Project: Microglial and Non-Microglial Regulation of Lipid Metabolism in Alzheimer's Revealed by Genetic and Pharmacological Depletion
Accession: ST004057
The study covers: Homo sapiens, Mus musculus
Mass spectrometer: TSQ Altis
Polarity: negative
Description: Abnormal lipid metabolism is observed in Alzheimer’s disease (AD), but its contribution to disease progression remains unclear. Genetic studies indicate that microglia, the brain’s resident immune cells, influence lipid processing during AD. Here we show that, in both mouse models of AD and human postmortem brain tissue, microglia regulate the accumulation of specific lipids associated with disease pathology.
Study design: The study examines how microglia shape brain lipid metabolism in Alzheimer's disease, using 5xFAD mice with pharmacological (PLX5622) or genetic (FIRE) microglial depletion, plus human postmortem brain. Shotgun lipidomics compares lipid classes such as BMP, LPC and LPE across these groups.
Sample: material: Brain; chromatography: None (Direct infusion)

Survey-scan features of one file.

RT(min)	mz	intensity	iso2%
0.84	710.1	7.3e4	-
0.84	700.2	7.2e4	-
0.84	625.7	5.2e4	-
0.84	612.1	4.8e4	-
0.86	691.7	4.8e4	-
0.86	815.2	4.7e4	-
0.87	857.2	4.8e4	-
0.87	973.8	4.7e4	-
0.87	992.9	4.4e4	-
0.88	704.0	6.5e4	-
0.88	887.2	6.4e4	-
0.88	926.9	5.5e4	-
0.88	867.7	5.5e4	-
0.88	692.1	5.5e4	-
0.88	650.9	5.3e4	-
0.88	607.9	5.0e4	-
0.88	899.2	4.6e4	-
0.88	934.9	4.5e4	-
0.88	889.8	3.4e4	-
0.90	760.2	9.2e4	-
0.90	928.5	6.1e4	-
0.90	942.5	4.8e4	-
0.91	710.9	9.8e4	-
0.91	901.1	7.1e4	-
0.91	805.6	6.1e4	-
0.91	950.9	5.6e4	-
0.91	917.3	4.5e4	-
0.91	989.5	3.8e4	-
0.92	601.9	6.8e4	-
0.92	959.4	5.1e4	-
0.92	990.6	4.0e4	-
0.95	785.4	6.6e4	-
0.95	892.1	5.3e4	-
0.95	990.0	3.8e4	-
